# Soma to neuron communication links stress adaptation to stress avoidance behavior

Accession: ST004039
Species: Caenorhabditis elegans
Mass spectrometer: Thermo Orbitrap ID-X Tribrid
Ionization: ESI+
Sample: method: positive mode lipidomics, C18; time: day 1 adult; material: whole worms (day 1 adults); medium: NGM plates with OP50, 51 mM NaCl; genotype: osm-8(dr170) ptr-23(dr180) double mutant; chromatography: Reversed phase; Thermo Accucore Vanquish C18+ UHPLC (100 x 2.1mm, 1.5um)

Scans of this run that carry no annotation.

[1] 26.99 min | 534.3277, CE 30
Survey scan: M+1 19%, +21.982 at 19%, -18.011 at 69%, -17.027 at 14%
abundant (> 30 %)	88.1121, 371.0479, 386.3533, 487.2210

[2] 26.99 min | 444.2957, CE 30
abundant (> 30 %)	59.0602, 79.2412, 82.4243, 88.1121, 90.9597, 140.6239

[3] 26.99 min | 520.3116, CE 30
abundant (> 30 %)	61.8721, 66.7753, 88.1119, 90.6192, 97.0645, 123.0811, 173.6268

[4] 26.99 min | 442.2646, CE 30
abundant (> 30 %)	58.3219, 61.5603, 61.6234, 63.2535, 66.1217, 91.3493, 102.1275, 142.3719, 265.6261, 438.5321

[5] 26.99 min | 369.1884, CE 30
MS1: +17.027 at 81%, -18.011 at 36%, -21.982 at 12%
abundant (> 30 %)	57.5117, 58.0535, 110.7835, 209.0804

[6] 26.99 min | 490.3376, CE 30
abundant (> 30 %)	59.0604, 88.1120, 99.0440, 123.0804, 437.0247

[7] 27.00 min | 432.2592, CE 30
abundant (> 30 %)	59.0604, 88.1120, 391.0564
less abundant (10–30 %)	113.0588

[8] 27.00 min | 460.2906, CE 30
abundant (> 30 %)	88.1120, 119.0850, 123.0801, 234.0167, 422.4514

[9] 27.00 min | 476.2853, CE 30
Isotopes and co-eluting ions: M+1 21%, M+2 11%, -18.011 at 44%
abundant (> 30 %)	97.0645, 169.0855, 314.2894, 347.2042

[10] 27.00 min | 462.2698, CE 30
abundant (> 30 %)	87.9054, 88.1120, 95.0863, 97.0648, 99.0443, 123.0808, 364.1502

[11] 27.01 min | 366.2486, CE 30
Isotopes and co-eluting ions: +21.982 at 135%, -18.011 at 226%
abundant (> 30 %)	56.9647, 60.9192, 88.5084, 89.5086, 118.6357

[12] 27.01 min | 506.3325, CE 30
abundant (> 30 %)	59.0604, 65.8955, 88.1121, 97.0645, 99.0443, 169.0864, 336.9617, 430.7636, 487.4626, 489.5535
less abundant (10–30 %)	240.3041

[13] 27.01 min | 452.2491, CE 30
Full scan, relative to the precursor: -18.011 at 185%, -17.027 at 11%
abundant (> 30 %)	106.9172, 108.0070, 212.8357, 244.9954, 316.3636

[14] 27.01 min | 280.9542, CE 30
abundant (> 30 %)	104.9922
less abundant (10–30 %)	53.0661, 175.9056

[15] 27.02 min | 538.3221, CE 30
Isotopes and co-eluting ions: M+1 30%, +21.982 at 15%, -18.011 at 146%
abundant (> 30 %)	90.1232, 124.8852, 126.8902, 167.1205, 494.1094

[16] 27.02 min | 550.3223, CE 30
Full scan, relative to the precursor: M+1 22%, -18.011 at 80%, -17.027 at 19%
abundant (> 30 %)	166.9439, 200.2002, 247.1367, 415.7147

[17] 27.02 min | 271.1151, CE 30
abundant (> 30 %)	54.4115, 67.7742, 90.2515, 97.7147, 103.5446, 164.5817

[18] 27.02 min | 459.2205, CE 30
abundant (> 30 %)	55.6518, 59.0603, 69.8167, 75.4034, 112.4075

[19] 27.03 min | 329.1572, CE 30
abundant (> 30 %)	52.2971, 59.2050, 70.3382, 77.0294, 102.4192, 197.0784

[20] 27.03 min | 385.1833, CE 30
abundant (> 30 %)	59.0605, 97.0648, 109.0650, 144.1402

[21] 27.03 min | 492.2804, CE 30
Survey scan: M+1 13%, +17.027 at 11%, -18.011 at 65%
abundant (> 30 %)	59.0602, 74.0965, 88.1121, 97.0646, 100.8637, 155.1671, 435.5250

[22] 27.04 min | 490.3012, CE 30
abundant (> 30 %)	53.5704, 55.1267, 80.1099, 154.1126, 178.6324

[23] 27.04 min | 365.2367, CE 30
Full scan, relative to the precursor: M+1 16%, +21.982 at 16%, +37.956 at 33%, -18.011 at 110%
abundant (> 30 %)	59.0604, 104.9928, 121.2546, 133.2119, 138.4241, 151.6028, 171.0182, 174.4782

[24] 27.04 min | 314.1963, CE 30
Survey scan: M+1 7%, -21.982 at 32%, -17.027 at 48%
abundant (> 30 %)	59.8736, 61.3903, 72.3015, 72.4651, 73.0335, 98.4591, 146.2823

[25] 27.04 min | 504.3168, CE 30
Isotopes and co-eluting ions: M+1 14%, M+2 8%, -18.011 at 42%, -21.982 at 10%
abundant (> 30 %)	59.0606, 88.1122, 189.0521, 221.1333, 246.2188, 432.3768, 456.3944

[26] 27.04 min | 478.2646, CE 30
abundant (> 30 %)	59.0603, 68.0530, 97.0650, 113.0598, 138.0659, 169.0853, 262.8056

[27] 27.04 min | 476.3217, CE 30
abundant (> 30 %)	88.1121, 123.0802, 238.9938, 265.5089

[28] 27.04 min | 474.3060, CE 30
abundant (> 30 %)	88.1119, 99.0438, 192.1576, 269.0121

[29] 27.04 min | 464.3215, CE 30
abundant (> 30 %)	65.9932, 67.0902, 81.1085, 311.1150

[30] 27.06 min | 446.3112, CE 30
abundant (> 30 %)	52.2826, 88.1123, 108.7556
less abundant (10–30 %)	59.2841, 85.3777, 85.4064, 85.8650, 91.5603, 389.5121, 408.8416

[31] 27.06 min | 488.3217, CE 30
abundant (> 30 %)	53.4814, 75.5473, 88.1116, 138.1039, 301.4792

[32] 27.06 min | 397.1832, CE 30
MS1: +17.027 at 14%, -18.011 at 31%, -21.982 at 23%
abundant (> 30 %)	86.1533, 129.1825, 161.8436, 290.9609

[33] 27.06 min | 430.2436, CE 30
abundant (> 30 %)	88.1119, 119.1943, 172.4142, 203.0313, 364.7447

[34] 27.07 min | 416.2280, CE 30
abundant (> 30 %)	59.0604, 88.1121, 124.0197, 313.2071

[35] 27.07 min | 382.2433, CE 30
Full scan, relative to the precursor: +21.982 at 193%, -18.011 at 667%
abundant (> 30 %)	64.4818, 192.3451, 262.5839

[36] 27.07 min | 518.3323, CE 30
abundant (> 30 %)	183.5702, 378.4815

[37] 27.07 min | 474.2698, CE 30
abundant (> 30 %)	59.0606, 88.1119, 99.0434, 243.2788

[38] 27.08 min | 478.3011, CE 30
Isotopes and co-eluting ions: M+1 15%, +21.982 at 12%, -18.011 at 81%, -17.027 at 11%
abundant (> 30 %)	59.0604, 88.1123, 97.0651, 99.0441, 115.0750, 449.2174

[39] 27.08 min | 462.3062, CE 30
abundant (> 30 %)	74.9993, 88.1122, 99.0443, 99.9849, 102.1279, 136.0815, 221.8227, 374.7814
less abundant (10–30 %)	144.0132, 246.7497

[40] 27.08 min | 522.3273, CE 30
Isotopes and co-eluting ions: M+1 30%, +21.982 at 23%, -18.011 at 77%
abundant (> 30 %)	58.0105, 75.0335, 88.1117, 99.0445, 166.0814, 225.8620, 305.7965, 318.2495
